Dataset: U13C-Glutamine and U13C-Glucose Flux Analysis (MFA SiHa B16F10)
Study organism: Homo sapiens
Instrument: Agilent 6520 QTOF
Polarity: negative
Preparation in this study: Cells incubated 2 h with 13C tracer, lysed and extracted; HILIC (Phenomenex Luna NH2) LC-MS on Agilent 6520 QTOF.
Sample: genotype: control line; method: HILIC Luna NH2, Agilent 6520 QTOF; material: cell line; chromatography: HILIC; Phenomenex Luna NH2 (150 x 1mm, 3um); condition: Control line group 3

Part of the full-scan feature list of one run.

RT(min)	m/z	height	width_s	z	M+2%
22.64	258.921	2.2e4	411	-	-
22.66	270.881	5.1e3	128	1	-
22.79	194.928	7.6e3	6	-	-
22.83	339.897	4.0e3	389	-	-
22.84	500.839	1.1e4	349	-	-
22.84	441.872	6.7e3	354	-	-
22.84	682.790	5.0e3	315	-	-
22.93	194.933	7.6e3	90	-	-
22.93	700.798	3.4e3	322	-	-
22.96	272.884	3.8e3	27	-	-
23.06	440.872	1.7e4	379	-	-
23.09	259.921	4.7e3	372	-	-
23.13	518.849	1.9e4	372	-	-
23.16	439.876	8.4e3	379	-	-
23.21	519.849	8.2e3	366	-	-
23.21	681.793	3.3e3	225	-	-
23.24	413.863	5.0e3	16	-	-
23.26	622.823	4.3e3	253	-	-
23.34	501.839	4.5e3	372	-	-
23.38	517.852	9.0e3	346	-	-
23.39	260.920	3.4e3	240	-	-
23.46	580.814	6.0e3	361	-	-
23.46	560.807	3.6e3	338	-	-
23.53	577.819	7.5e3	357	-	-
23.58	596.817	4.1e3	353	-	-
23.63	257.925	5.9e3	377	-	-
23.66	338.897	1.9e4	393	-	-
23.69	520.848	5.5e3	351	-	-
23.78	760.767	3.7e3	322	-	-
23.83	413.859	5.2e3	51	-	-
23.86	335.902	2.7e4	395	-	-
23.94	318.888	7.7e3	390	1	-
23.98	336.899	1.1e5	399	-	-
24.08	254.907	4.0e3	337	-	-
24.09	656.792	7.0e3	344	-	-
24.16	196.905	3.4e3	17	-	-
24.18	337.899	2.7e4	397	-	-
24.21	579.816	7.9e3	369	-	-
24.26	186.974	3.9e3	441	-	-
24.38	194.936	7.0e3	171	-	-
24.51	578.816	1.6e4	369	-	-
24.54	638.783	5.8e3	345	1	-
24.66	413.859	4.9e3	19	-	-
24.69	657.792	3.3e3	322	-	-
24.93	398.863	1.7e4	398	-	-
24.93	314.879	3.4e3	160	-	-
24.99	457.832	7.3e3	381	-	-
25.14	196.907	3.9e3	207	-	-
25.51	399.863	4.1e3	395	-	-
25.78	138.936	3.3e3	339	-	-
25.81	294.890	1.3e4	293	-	-
25.84	413.857	5.3e3	67	-	-
25.88	535.809	9.2e3	361	-	-
25.89	477.840	5.0e3	374	-	-
25.89	416.873	4.4e3	398	-	-
25.98	397.865	2.2e4	396	-	-
26.01	456.832	1.8e4	385	-	-
26.03	455.835	4.7e3	355	-	-
26.14	254.905	3.4e3	13	-	-
26.31	413.875	5.3e3	20	-	-
26.31	612.786	3.7e3	210	-	-
26.33	553.818	3.6e3	217	-	-
26.41	552.818	7.8e3	249	-	-
26.41	533.812	5.4e3	338	-	-
26.43	475.842	1.9e4	388	-	-
26.44	458.830	5.6e3	382	-	-
26.46	534.809	2.2e4	373	-	-
26.48	414.874	1.8e4	398	-	-
26.48	476.840	1.5e4	379	-	-
26.53	474.842	5.4e4	386	-	-
26.53	415.874	5.7e3	397	-	-
26.54	473.846	1.3e4	371	-	-
26.56	396.865	7.2e4	399	-	-
26.59	395.869	1.8e4	393	-	-
26.63	413.854	5.3e3	5	-	-
26.66	536.807	7.5e3	347	-	-
26.69	594.776	5.8e3	205	-	-
26.71	172.958	2.2e5	479	-	-
26.71	154.948	1.4e5	451	-	-
26.71	137.937	4.1e3	337	-	-
26.73	274.881	1.5e4	361	1	-
26.74	136.937	3.6e4	423	-	-
26.74	412.825	1.5e4	364	-	-
26.76	155.947	1.5e4	443	-	-
26.76	196.906	4.4e3	78	-	-
26.78	353.858	6.6e3	199	-	-
26.79	156.946	1.2e4	457	-	-
26.83	430.835	1.2e4	188	1	26
26.83	311.902	7.5e3	240	-	-
26.83	354.857	5.9e3	192	1	-
26.84	352.858	2.3e4	222	-	-
26.84	293.891	1.9e4	249	-	-
26.84	233.925	1.2e4	305	-	-
26.84	490.801	6.6e3	196	1	-
26.84	214.914	5.6e3	554	-	-
26.86	292.892	8.6e4	262	-	-
26.86	370.869	2.9e4	205	1	24
26.86	294.890	1.5e4	72	-	-
26.86	234.922	9.9e3	461	1	-
26.88	232.925	7.6e4	347	-	-
26.88	310.902	3.6e4	241	-	-
26.88	173.958	2.4e4	430	-	-
26.88	312.900	6.6e3	312	1	-
26.94	194.939	3.8e3	8	-	-
26.94	312.986	3.4e3	116	1	-
27.08	253.021	3.3e3	280	-	-
27.09	235.182	1.1e4	19	-	-
27.18	289.058	2.8e4	18	1	-
27.18	93.036	2.3e4	18	-	-
27.18	349.075	3.4e3	16	-	-
27.19	271.102	5.2e4	17	1	6
27.19	349.025	3.5e3	17	-	-
27.21	211.080	4.2e4	17	1	6
27.21	59.016	3.1e4	18	1	-
27.21	433.293	3.3e3	61	-	-
27.29	227.203	1.4e4	20	-	-
27.33	265.149	3.8e4	20	1	7
27.36	255.234	3.7e3	26	1	-
27.39	285.099	2.9e4	20	1	12
27.39	345.116	7.3e3	18	1	-
27.58	283.265	6.4e3	20	1	-
27.61	194.933	3.8e3	31	-	-
27.69	359.118	5.5e3	21	1	19
27.71	543.100	1.1e4	28	1	25
27.74	465.171	3.5e4	23	1	14
27.76	405.156	1.4e5	23	1	12
27.76	442.135	9.0e3	20	-	-
27.79	443.131	1.2e4	21	1	12
27.81	441.133	2.6e4	22	-	-
27.93	194.931	3.3e3	10	-	-
28.04	476.840	6.0e3	147	-	-
28.19	480.178	3.8e3	25	-	-
28.23	479.175	7.3e3	31	-	-
28.41	518.849	3.8e3	150	-	-
28.43	263.005	1.3e4	229	-	-
28.43	194.934	3.5e3	13	-	-
28.58	392.291	7.7e3	49	-	-
28.59	331.268	2.6e4	50	-	-
28.59	409.245	5.8e3	51	-	-
28.68	332.270	6.6e3	50	-	-
28.69	391.289	2.8e4	50	-	-
28.71	637.208	3.4e3	34	-	-
28.74	210.928	3.6e3	406	-	-
28.76	599.232	2.0e4	38	1	24
28.78	635.208	5.9e3	33	1	-
28.81	194.936	3.3e3	18	-	-
29.61	746.559	3.5e3	103	-	-
29.68	329.288	7.5e3	64	-	-
29.69	389.309	2.1e4	65	1	-
29.73	744.554	2.4e4	97	1	-
29.78	194.936	3.4e3	13	-	-
29.93	285.098	3.6e3	65	-	-
30.43	194.936	3.3e3	61	-	-
31.23	847.629	5.3e3	125	-	-
31.33	846.624	9.1e3	132	-	-
31.43	848.607	9.0e3	120	-	-
31.48	849.609	4.5e3	125	-	-
31.73	729.561	4.3e3	106	-	-
31.84	728.558	8.6e3	103	-	-
32.39	247.044	3.7e3	80	-	-
